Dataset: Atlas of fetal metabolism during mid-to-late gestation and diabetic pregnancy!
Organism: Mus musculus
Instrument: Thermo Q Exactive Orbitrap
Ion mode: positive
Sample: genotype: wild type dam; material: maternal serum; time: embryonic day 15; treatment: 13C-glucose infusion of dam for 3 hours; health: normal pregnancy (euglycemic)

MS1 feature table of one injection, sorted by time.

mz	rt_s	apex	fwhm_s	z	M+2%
324.8545	1009	1.1e5	23	-	-
140.9171	1009	1.0e5	26	-	-
362.8102	1009	9.9e4	16	-	-
460.7685	1009	9.8e4	16	-	-
404.7762	1009	8.6e4	20	-	-
466.7764	1009	8.1e4	20	-	-
446.7923	1009	8.1e4	20	-	-
712.7141	1009	7.7e4	23	-	-
164.8972	1009	7.6e4	26	-	-
278.8287	1009	7.4e4	16	-	-
384.7923	1009	7.0e4	20	-	-
376.7863	1009	6.6e4	16	-	-
522.7687	1009	6.3e4	16	-	-
690.7325	1009	6.0e4	16	-	-
340.8028	1009	5.6e4	16	-	-
314.7862	1009	5.5e4	16	-	-
728.6875	1009	5.4e4	16	-	-
508.7931	1009	5.4e4	16	-	-
544.7506	1009	5.3e4	16	-	-
608.7490	1009	5.3e4	16	-	-
398.7682	1009	4.8e4	16	-	-
424.8104	1009	4.8e4	16	-	-
488.7586	1009	4.6e4	20	-	-
630.7306	1009	4.4e4	16	-	-
200.9681	1009	4.3e4	23	-	-
252.0479	1009	4.3e4	71	-	-
622.7240	1009	4.3e4	13	-	-
354.7784	1009	4.3e4	13	-	-
734.6962	1009	4.1e4	20	-	-
530.7749	1009	3.7e4	20	-	-
200.9236	1009	3.7e4	23	-	-
566.7322	1009	3.6e4	16	-	-
340.8286	1009	3.6e4	20	-	-
160.8857	1009	3.5e4	23	-	-
200.8836	1009	3.4e4	23	-	-
420.7500	1009	3.2e4	13	-	-
812.6704	1009	3.1e4	20	-	-
462.7664	1009	3.1e4	13	-	-
482.7503	1009	3.1e4	13	-	-
286.8347	1009	2.5e4	16	-	-
504.7318	1009	2.3e4	16	-	-
162.9215	1009	2.1e4	20	-	-
162.8435	1009	2.1e4	20	-	-
81.9882	1009	1.6e4	13	-	-
238.8749	1012	1.2e5	20	-	-
180.8709	1012	6.4e4	20	-	-
176.8125	1012	3.8e4	16	-	-
644.7061	1012	3.7e4	16	-	-
277.0938	1012	3.5e4	74	-	-
234.8391	1012	3.5e4	13	-	-
94.9053	1012	3.4e4	20	-	-
176.8510	1012	2.9e4	16	-	-
240.8729	1012	2.6e4	17	-	-
89.0689	1012	2.6e4	26	-	-
526.7140	1012	2.1e4	13	-	-
160.9175	1012	2.0e4	16	-	-
643.7579	1012	1.9e4	20	-	-
94.9330	1012	1.9e4	13	-	-
160.8804	1015	1.0e5	17	-	-
144.9097	1015	8.6e4	23	-	-
243.9797	1015	4.0e4	64	-	-
288.0057	1015	3.9e4	64	-	-
156.9450	1015	3.2e4	319	-	-
198.9223	1015	2.6e4	61	-	-
112.9798	1019	1.3e5	36	-	-
152.9718	1022	5.8e4	39	-	-
104.0085	1022	1.3e4	13	-	-
128.9379	1025	2.1e4	27	-	-
886.6868	1025	9.1e3	55	-	-
786.7306	1028	1.4e4	40	-	-
832.7565	1028	1.4e4	27	-	-
464.8811	1028	1.0e4	20	-	-
143.9845	1028	9.0e3	59	-	-
586.8183	1032	1.2e4	27	-	-
630.7873	1032	1.1e4	81	-	-
638.7751	1032	9.8e3	62	-	-
627.7841	1032	9.1e3	48	-	-
711.7661	1032	8.6e3	59	-	-
870.7134	1032	7.4e3	24	-	-
81.0174	1032	7.2e3	335	-	-
730.7422	1035	1.3e4	76	1	-
681.7672	1035	9.5e3	20	-	-
719.7527	1035	8.2e3	48	-	-
588.7970	1035	7.1e3	81	-	-
622.8012	1035	6.6e3	14	-	-
619.7969	1038	7.9e3	70	-	-
257.1485	1042	8.2e3	41	-	-
699.7433	1042	6.6e3	20	-	-
160.9246	1045	1.0e4	38	-	-
643.7576	1045	6.5e3	21	-	-
172.9189	1049	6.7e3	45	-	-
342.1685	1049	6.1e3	318	-	-
117.0659	1052	5.3e3	103	-	-
212.1788	1056	1.5e4	31	-	-
781.7216	1056	6.4e3	24	-	-
118.0522	1056	6.4e3	31	-	-
607.7755	1059	4.9e3	21	-	-
681.7667	1066	5.2e3	18	-	-
279.0921	1066	5.2e3	43	-	-
691.7573	1069	4.8e3	29	-	-
163.0531	1073	6.4e3	128	-	-
118.0724	1073	5.9e3	287	-	-
292.8810	1077	7.3e3	89	-	-
118.1203	1077	6.7e3	53	-	-
870.7118	1077	4.7e3	32	-	-
703.7787	1077	4.6e3	21	-	-
212.1759	1080	2.7e4	53	-	-
128.9920	1080	5.4e3	36	-	-
200.1277	1080	5.1e3	50	-	-
756.7605	1080	4.3e3	25	-	-
212.0600	1084	2.7e4	71	-	-
290.2678	1084	6.9e3	113	-	-
770.7576	1084	5.4e3	58	-	-
622.8015	1084	5.4e3	61	-	-
171.0882	1084	4.7e3	25	-	-
134.0808	1084	4.1e3	25	-	-
116.1070	1084	4.0e3	25	-	-
810.7752	1087	5.7e3	39	-	-
582.8094	1087	5.3e3	47	-	-
288.1947	1087	4.5e3	83	-	-
242.1570	1087	4.4e3	29	-	-
212.0151	1091	2.0e4	50	-	-
175.1185	1091	1.5e4	254	-	-
228.1952	1091	9.4e3	219	-	-
524.8186	1091	9.1e3	171	-	-
144.8823	1091	7.8e3	32	-	-
125.0960	1091	5.4e3	25	-	-
111.0805	1091	5.1e3	89	-	-
235.1167	1091	4.9e3	115	-	-
117.1386	1091	4.8e3	89	-	-
251.8940	1091	4.7e3	101	-	-
212.1047	1095	1.7e4	124	-	-
344.8538	1095	9.1e3	132	-	-
410.8255	1095	7.0e3	100	-	-
118.1003	1095	5.6e3	178	-	-
151.0863	1095	5.0e3	65	-	-
258.9354	1095	4.9e3	43	-	-
262.1429	1095	4.5e3	36	-	-
212.0904	1098	5.2e4	83	1	-
336.8698	1098	6.4e3	185	-	-
916.7399	1098	6.0e3	79	-	-
608.8004	1098	5.7e3	61	-	-
732.8007	1102	1.1e4	171	-	-
304.8617	1102	5.3e3	97	-	-
192.1668	1102	4.1e3	43	-	-
394.8525	1105	1.0e4	178	-	-
476.7973	1105	6.6e3	82	-	-
516.8426	1105	5.5e3	86	-	-
568.7821	1105	5.2e3	18	-	-
163.0748	1105	4.6e3	61	-	-
212.0805	1113	8.8e3	121	-	-
692.7824	1113	5.0e3	72	-	-
500.8678	1116	2.5e4	207	-	-
670.8004	1116	1.0e4	178	-	-
212.1140	1116	6.8e3	25	-	-
794.8021	1116	4.8e3	40	-	-
462.8186	1120	1.4e4	189	-	-
372.8703	1120	9.2e3	182	-	-
202.8854	1120	5.0e3	29	-	-
546.8016	1120	5.0e3	97	-	-
238.1791	1120	4.9e3	234	-	-
185.9230	1120	4.6e3	122	-	-
212.1300	1123	2.4e4	82	-	-
212.1740	1123	2.4e4	50	-	-
816.7827	1123	6.2e3	90	-	-
456.8524	1123	4.8e3	82	-	-
313.8942	1123	4.6e3	43	-	-
152.0702	1123	4.4e3	79	-	-
614.8138	1123	4.3e3	54	-	-
365.2053	1123	4.0e3	32	-	-
302.9008	1127	6.1e3	167	-	-
212.0837	1131	2.3e4	128	-	-
648.8189	1131	1.7e4	178	-	-
266.9062	1131	1.3e4	245	-	-
196.9374	1131	1.1e4	231	-	-
460.8215	1131	7.0e3	242	-	-
288.8878	1131	6.3e3	174	-	-
216.1226	1131	3.9e3	39	-	-
378.8783	1134	6.3e3	72	-	-
128.9147	1134	5.3e3	54	-	-
328.8797	1138	1.6e4	189	-	-
220.8956	1138	8.1e3	224	-	-
222.9166	1141	2.8e4	235	-	-
212.0623	1141	2.8e4	32	-	-
144.9732	1141	8.5e3	156	-	-
168.9218	1141	4.3e3	43	-	-
148.0600	1141	4.2e3	32	-	-
229.1536	1145	4.5e3	79	-	-
185.0917	1148	5.0e3	79	-	-
177.0854	1148	4.8e3	25	-	-
264.1584	1148	4.1e3	51	-	-
212.0594	1152	2.8e4	43	-	-
279.0922	1156	4.5e3	25	-	-
388.8467	1159	5.3e3	97	-	-
202.8854	1163	5.9e3	149	-	-
282.8698	1163	5.9e3	153	-	-
118.0506	1163	5.9e3	262	-	-
117.1387	1163	4.1e3	21	-	-
125.0960	1167	4.2e3	61	-	-
205.1177	1170	4.9e3	97	-	-
